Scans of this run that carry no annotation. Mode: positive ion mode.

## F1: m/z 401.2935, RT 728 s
'74.097': 100
'217.992': 11
'183.162': 11
'303.325': 7
'147.186': 5
'143.977': 3
'204.074': 3

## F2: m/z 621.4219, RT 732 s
'74.097': 100
'183.162': 58
'185.159': 12
'90.888': 6
'147.186': 6
'410.736': 5
'255.918': 5
'78.992': 5

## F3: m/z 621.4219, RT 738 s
'74.097': 100
'183.162': 54
'217.872': 31
'185.158': 14
'147.186': 10
'388.439': 5
'552.668': 5

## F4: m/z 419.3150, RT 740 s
'149.023': 100
'71.086': 94
'85.102': 52
'57.071': 45
'216.899': 34
'303.345': 6
'367.666': 5

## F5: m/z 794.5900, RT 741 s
'74.097': 100
'57.071': 18
'549.489': 11
'218.187': 6
'95.086': 5
'303.329': 4
'313.273': 4
'69.070': 3
'218.161': 3
'239.236': 3
'85.102': 3
'67.055': 2
'71.086': 2
'109.102': 2
'142.042': 2
'81.071': 2
'97.101': 2
'73.029': 2

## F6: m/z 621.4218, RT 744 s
'74.097': 100
'183.162': 55
'185.160': 19
'147.186': 10
'88.087': 4

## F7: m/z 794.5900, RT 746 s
'74.097': 100
'57.071': 15
'549.485': 15
'95.086': 5
'303.325': 5
'81.070': 4
'71.086': 3
'69.070': 3
'313.271': 3
'85.102': 3
'83.086': 3
'109.102': 2
'67.055': 2

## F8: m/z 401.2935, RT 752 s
'74.097': 100
'183.163': 15
'303.316': 11
'147.185': 7
'303.351': 6
'356.905': 5
'254.784': 4

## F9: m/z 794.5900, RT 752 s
'74.097': 100
'217.027': 19
'57.071': 19
'549.487': 14
'303.325': 7
'81.070': 6
'95.086': 6
'71.086': 4
'610.940': 4
'109.101': 3
'293.742': 3
'64.987': 3
'341.698': 3
'88.978': 3
'57.979': 3
'73.029': 3
'97.102': 3
'145.921': 3

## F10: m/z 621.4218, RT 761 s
'74.097': 100
'183.162': 44
'185.159': 14
'147.185': 9
'81.003': 8
'527.121': 7
'303.043': 6
'262.053': 6
'197.989': 6
'81.009': 6

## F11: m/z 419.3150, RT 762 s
'149.023': 100
'71.086': 95
'85.102': 51
'57.071': 45
'216.894': 30
'303.327': 10
'149.936': 4

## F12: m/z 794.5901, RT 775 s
'74.097': 100
'57.071': 15
'549.489': 14
'218.226': 9
'71.086': 5
'81.071': 5
'95.086': 4
'109.102': 4
'83.086': 4
'97.102': 4
'69.071': 3
'303.314': 3
'706.893': 3
'303.349': 3
'67.055': 3
'313.274': 2
'164.080': 2
'273.704': 2

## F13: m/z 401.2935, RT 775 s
'74.097': 100
'217.894': 13
'303.333': 10
'217.919': 9
'183.163': 7
'351.382': 5
'125.848': 5
'111.961': 5

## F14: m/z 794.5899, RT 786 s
'74.097': 100
'57.071': 17
'549.490': 15
'97.101': 5
'95.086': 5
'81.070': 4
'83.086': 4
'69.070': 4
'303.323': 3
'313.275': 3
'501.083': 3
'673.200': 3
'242.288': 2
'410.709': 2
'55.937': 2

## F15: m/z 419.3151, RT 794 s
'149.023': 100
'71.086': 90
'57.071': 52
'85.102': 45
'218.044': 12
'218.019': 10
'303.314': 5
'328.350': 5

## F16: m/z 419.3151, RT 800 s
'71.086': 100
'149.023': 93
'57.070': 49
'85.102': 47
'218.045': 9
'218.021': 9
'303.324': 5
'343.879': 4

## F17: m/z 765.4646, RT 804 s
'198.974': 100
'765.461': 38
'74.097': 10
'216.986': 9
'285.349': 7
'759.909': 7
'316.098': 6
'148.105': 5

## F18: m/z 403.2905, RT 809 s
'74.097': 100
'303.320': 11
'187.873': 8
'306.904': 7
'85.062': 7
'190.781': 6
'224.895': 6
'159.860': 5

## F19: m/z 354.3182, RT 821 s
'95.016': 100
'61.011': 99
'117.073': 79
'79.021': 68
'93.037': 64
'131.089': 62
'75.027': 48
'77.006': 44
'147.084': 19
'71.086': 18
'313.292': 16
'331.302': 15
'57.071': 14
'107.053': 13
'218.209': 12
'62.990': 11
'145.104': 10
'135.084': 9

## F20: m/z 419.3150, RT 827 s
'149.023': 100
'71.086': 95
'85.102': 45
'57.071': 45
'218.229': 18
'218.207': 8
'303.318': 5
'293.042': 5
'261.153': 4
'141.141': 4
'133.023': 4
'141.920': 4

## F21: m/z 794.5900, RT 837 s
'74.097': 100
'57.070': 18
'549.486': 15
'81.070': 5
'95.086': 4
'83.086': 4
'85.101': 4
'71.086': 3
'67.055': 3
'69.070': 3

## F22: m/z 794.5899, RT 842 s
'74.097': 100
'57.071': 16
'549.486': 13
'83.086': 4
'95.086': 4
'81.070': 4
'71.086': 3
'109.101': 3
'69.071': 3
'313.272': 3

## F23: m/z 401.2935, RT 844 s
'74.097': 100
'216.777': 30
'183.162': 12
'303.319': 8

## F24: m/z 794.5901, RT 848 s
'74.097': 100
'57.071': 16
'549.488': 12
'83.086': 4
'69.070': 4
'95.086': 3
'81.070': 3
'219.975': 3
'219.996': 3
'85.101': 3
'71.086': 2
'67.055': 2
'313.272': 2

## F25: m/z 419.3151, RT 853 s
'71.086': 100
'149.023': 93
'85.102': 52
'57.071': 46
'303.313': 3
'167.034': 3

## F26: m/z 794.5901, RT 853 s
'74.097': 100
'57.071': 16
'549.489': 13
'95.086': 5
'71.086': 5
'83.086': 4
'220.000': 4
'81.070': 3
'313.274': 3
'67.055': 3
'85.102': 2
'69.070': 2
'109.102': 2
'97.102': 2
'238.915': 2

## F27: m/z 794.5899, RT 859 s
'74.097': 100
'57.070': 16
'549.486': 13
'71.086': 4
'83.086': 4
'219.981': 3
'81.071': 3
'95.086': 3
'313.275': 3
'69.070': 3
'109.101': 2

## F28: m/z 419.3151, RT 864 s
'149.023': 100
'71.086': 91
'57.071': 49
'85.102': 48

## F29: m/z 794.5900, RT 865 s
'74.097': 100
'57.070': 17
'549.486': 14
'219.992': 6
'71.086': 4
'95.086': 4
'109.101': 3
'69.070': 3
'83.086': 3
'81.070': 3
'135.117': 3
'313.275': 2

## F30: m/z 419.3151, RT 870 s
'149.023': 100
'71.086': 53
'57.071': 29
'85.102': 28
'167.034': 2

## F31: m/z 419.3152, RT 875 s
'149.023': 100
'71.086': 50
'57.071': 27
'85.102': 25

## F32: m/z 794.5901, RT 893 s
'74.097': 100
'57.071': 18
'549.487': 15
'95.086': 5
'97.101': 4
'313.275': 4
'71.086': 4
'81.070': 3
'744.281': 3
'67.055': 3
'303.331': 3
'531.959': 3
'83.086': 3
'391.168': 2
'199.894': 2

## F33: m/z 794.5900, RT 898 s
'74.097': 100
'57.071': 15
'549.487': 13
'303.319': 5
'95.086': 5
'71.086': 5
'81.070': 5
'83.086': 4
'313.276': 4
'67.055': 3
'181.050': 3
'130.035': 3
'468.179': 3
'336.836': 3

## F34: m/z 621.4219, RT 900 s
'74.097': 100
'183.162': 53
'185.160': 13
'384.053': 7
'147.185': 7
'556.037': 7
'325.837': 7
'133.938': 6

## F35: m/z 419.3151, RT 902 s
'149.023': 100
'71.086': 87
'57.071': 48
'85.102': 48
'324.740': 4
'167.035': 4
'232.843': 4
'218.268': 4
'237.831': 3
'329.852': 3
'298.940': 3
'77.111': 3

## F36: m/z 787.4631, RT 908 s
'561.449': 100
'353.265': 14
'323.218': 12
'524.950': 6
'417.237': 5
'86.933': 5
'60.935': 4

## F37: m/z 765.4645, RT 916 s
'198.974': 100
'765.464': 37
'176.992': 12
'542.465': 6

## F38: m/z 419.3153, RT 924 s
'71.086': 100
'149.023': 90
'85.102': 54
'57.071': 49
'303.338': 12
'208.853': 8
'289.195': 6
'228.988': 6
'232.148': 6

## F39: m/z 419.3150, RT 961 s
'71.086': 100
'149.023': 77
'57.071': 47
'85.102': 47
'218.004': 30
'303.326': 11
'54.897': 5

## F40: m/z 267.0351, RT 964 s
'73.047': 100
'91.058': 87
'229.002': 33
'265.019': 21
'252.983': 21
'267.035': 19
'227.022': 11
'251.003': 8
'225.043': 7
'247.011': 6
'114.074': 5
'211.027': 5
'248.987': 4
'223.028': 3
'240.948': 3
'75.027': 2
'229.027': 2
'210.991': 2

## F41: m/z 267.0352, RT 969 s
'73.047': 100
'91.058': 91
'229.001': 39
'252.983': 28
'265.019': 22
'267.035': 19
'227.022': 11
'251.004': 10
'211.027': 7
'225.042': 6
'247.012': 6
'248.990': 5
'114.075': 4
'250.969': 3
'240.947': 3
'75.027': 3
'61.012': 2

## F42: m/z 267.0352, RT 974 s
'73.047': 100
'91.058': 90
'229.001': 36
'252.983': 25
'267.034': 22
'265.020': 22
'227.021': 12
'251.003': 9
'247.011': 6
'211.027': 6
'225.042': 5
'114.073': 5
'248.989': 5
'192.982': 4
'61.011': 3
'240.947': 3
'210.990': 3
'209.012': 3

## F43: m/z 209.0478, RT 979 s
'209.048': 100
'207.032': 28
'194.996': 23
'149.045': 18
'53.072': 15

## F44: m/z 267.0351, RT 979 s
'73.047': 100
'91.058': 87
'229.001': 33
'252.983': 23
'265.020': 21
'267.035': 19
'227.023': 9
'225.043': 7
'211.027': 6
'251.004': 6
'248.989': 5
'247.011': 5
'114.074': 3
'240.947': 2
'61.011': 2
'223.028': 2
'59.032': 2
'250.968': 2

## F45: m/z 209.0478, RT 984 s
'209.047': 100
'207.032': 28
'194.995': 23
'139.055': 18

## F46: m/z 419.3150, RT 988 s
'71.086': 100
'149.023': 86
'57.071': 50
'85.102': 47
'125.163': 6
'154.937': 5
'128.960': 5

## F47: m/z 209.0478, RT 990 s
'209.048': 100
'193.017': 22
'146.100': 15
'120.943': 15

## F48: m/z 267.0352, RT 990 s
'73.047': 100
'91.058': 87
'229.001': 34
'252.983': 25
'265.020': 22
'267.035': 19
'227.022': 10
'251.005': 8
'225.043': 6
'247.013': 6
'248.990': 5
'211.028': 5
'114.074': 5
'240.947': 4
'192.982': 3
'75.027': 3
'61.011': 3
'210.990': 3

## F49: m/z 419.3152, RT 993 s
'71.086': 100
'149.023': 87
'85.102': 52
'57.071': 50
'165.990': 5

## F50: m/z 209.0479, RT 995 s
'209.047': 100
'207.033': 43
'167.055': 23
'193.019': 20
'89.000': 17
'77.054': 17
'77.087': 16
'69.949': 16

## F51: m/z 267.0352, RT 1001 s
'73.047': 100
'91.058': 81
'229.001': 34
'252.983': 24
'267.035': 23
'265.019': 21
'227.023': 10
'251.005': 7
'211.027': 7
'225.042': 5
'114.074': 5
'247.012': 4
'248.990': 4
'240.947': 3
'210.992': 3
'250.970': 3
'61.011': 2
'192.982': 2

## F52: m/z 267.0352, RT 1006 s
'73.047': 100
'91.058': 89
'229.001': 39
'252.983': 26
'265.019': 22
'267.035': 21
'227.022': 9
'251.005': 9
'211.028': 6
'225.043': 6
'247.012': 5
'248.989': 5
'114.074': 4
'240.947': 3
'250.969': 3
'61.011': 3
'210.991': 3
'192.982': 3

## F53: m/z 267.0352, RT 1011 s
'73.047': 100
'91.058': 92
'229.001': 43
'252.983': 29
'265.019': 25
'267.035': 22
'227.022': 11
'225.042': 8
'251.005': 8
'211.027': 7
'247.012': 6
'248.990': 4
'114.073': 3
'240.947': 3
'210.992': 3
'61.011': 2
'75.027': 2
'192.982': 2

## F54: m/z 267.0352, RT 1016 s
'73.047': 100
'91.058': 85
'229.001': 35
'252.983': 25
'265.019': 22
'267.035': 21
'227.022': 10
'251.004': 8
'225.042': 6
'211.027': 6
'114.073': 4
'247.011': 4
'248.988': 4
'75.026': 3
'240.947': 2
'223.027': 2
'61.011': 2

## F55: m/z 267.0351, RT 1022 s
'73.047': 100
'91.058': 90
'229.001': 39
'252.983': 28
'265.019': 26
'267.035': 24
'227.022': 11
'251.005': 8
'211.027': 7
'225.042': 6
'247.011': 6
'248.990': 4
'114.074': 4
'75.027': 3
'240.947': 3
'209.012': 3
'210.991': 2
'254.964': 2

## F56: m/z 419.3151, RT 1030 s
'71.086': 100
'149.023': 96
'57.071': 53
'85.102': 45
'218.022': 19
'303.319': 8
'88.007': 5
'125.875': 4

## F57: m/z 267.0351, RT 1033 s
'73.047': 100
'91.058': 91
'229.001': 35
'252.983': 28
'265.019': 24
'267.034': 22
'227.022': 9
'251.003': 7
'225.042': 6
'211.027': 5
'247.012': 4
'114.073': 4
'240.946': 4
'248.989': 4
'250.968': 4
'210.990': 3
'75.026': 3
'229.027': 2

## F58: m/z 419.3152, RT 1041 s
'71.086': 100
'149.023': 88
'57.071': 57
'85.102': 50
'218.005': 11
'218.030': 9
'303.329': 4
'167.035': 4
'273.772': 4
'67.955': 4
'102.917': 3
'53.898': 3

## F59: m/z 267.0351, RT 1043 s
'73.047': 100
'91.058': 89
'229.001': 38
'252.983': 28
'265.020': 25
'267.035': 20
'227.022': 11
'251.004': 9
'211.027': 7
'225.043': 6
'247.012': 5
'248.986': 4
'114.074': 4
'75.027': 4
'223.027': 3
'250.970': 3
'210.991': 3
'209.012': 2

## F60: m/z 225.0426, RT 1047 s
'225.042': 100
'211.009': 5
'73.047': 3
'111.028': 3
'76.052': 3

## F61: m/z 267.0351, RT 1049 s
'73.047': 100
'91.058': 83
'229.001': 36
'252.983': 27
'265.020': 21
'267.035': 20
'227.022': 10
'251.004': 8
'225.043': 6
'211.027': 6
'247.012': 6
'248.988': 5
'75.026': 3
'114.073': 3
'240.947': 3
'250.969': 3
'210.990': 2
'219.918': 2

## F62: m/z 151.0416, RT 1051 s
'151.042': 100
'100.936': 65
'109.065': 52
'73.047': 43
'93.037': 43
'93.054': 40
'105.070': 40
'75.044': 33
'77.023': 32
'93.070': 31
'67.055': 31

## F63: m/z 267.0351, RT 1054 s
'73.047': 100
'91.058': 89
'229.001': 35
'252.983': 24
'265.019': 22
'267.035': 21
'227.022': 11
'251.005': 7
'225.042': 5
'247.013': 5
'211.027': 5
'248.988': 5
'114.073': 4
'192.983': 3
'75.027': 3
'250.970': 3
'61.011': 3
'240.947': 2

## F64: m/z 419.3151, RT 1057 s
'71.086': 100
'149.023': 86
'85.102': 47
'57.071': 45
'223.740': 7
'359.167': 4
'202.996': 4
'74.082': 4
'113.120': 4
'389.769': 4

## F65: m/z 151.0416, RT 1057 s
'151.040': 100
'100.936': 87
'95.086': 76
'109.065': 74
'93.055': 64
'75.044': 51
'73.047': 48
'91.058': 45
'109.102': 43
'67.043': 38
'105.927': 37

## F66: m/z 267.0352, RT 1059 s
'73.047': 100
'91.058': 87
'229.001': 35
'252.983': 26
'265.019': 23
'267.035': 22
'227.022': 12
'251.004': 8
'225.042': 6
'211.027': 6
'248.988': 6
'247.013': 5
'114.073': 4
'250.968': 3
'240.947': 3
'75.027': 3
'223.027': 2
'192.983': 2

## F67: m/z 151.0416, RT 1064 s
'151.042': 100
'91.057': 60
'95.086': 55
'73.047': 50
'109.101': 48
'100.935': 46
'93.055': 44
'75.044': 44
'81.070': 43
'77.024': 34
'122.077': 32
'75.028': 29

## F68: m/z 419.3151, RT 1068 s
'71.086': 100
'149.023': 78
'57.071': 49
'85.102': 45
'326.395': 4
'303.315': 4
'126.152': 3
'176.056': 3
'89.975': 3

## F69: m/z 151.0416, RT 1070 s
'151.041': 100
'95.086': 64
'100.936': 60
'51.896': 40
'93.054': 40
'75.044': 39
'123.081': 39
'76.913': 34

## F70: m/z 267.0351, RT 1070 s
'73.047': 100
'91.058': 87
'229.001': 36
'252.983': 27
'265.019': 21
'267.035': 21
'227.022': 10
'251.004': 8
'225.042': 6
'248.988': 5
'211.027': 5
'114.074': 4
'247.012': 4
'240.946': 3
'250.968': 3
'61.011': 3
'75.027': 2
'209.012': 2

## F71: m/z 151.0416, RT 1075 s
'151.041': 100
'95.086': 91
'93.054': 57
'73.047': 39
'109.065': 38
'100.936': 35

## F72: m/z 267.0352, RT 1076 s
'73.047': 100
'91.058': 83
'229.001': 35
'252.983': 28
'265.020': 22
'267.035': 19
'227.022': 10
'251.004': 8
'225.042': 6
'211.027': 6
'248.989': 5
'247.012': 5
'250.969': 3
'114.074': 3
'240.947': 3
'223.027': 3
'75.027': 3
'61.011': 2

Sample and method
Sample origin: Escherichia coli
Mass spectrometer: Q Exactive HF
Preparation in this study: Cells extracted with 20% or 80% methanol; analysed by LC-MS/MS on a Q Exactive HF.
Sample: genotype: cutA knockout; extract: 80% methanol; strain: BW25113
Project: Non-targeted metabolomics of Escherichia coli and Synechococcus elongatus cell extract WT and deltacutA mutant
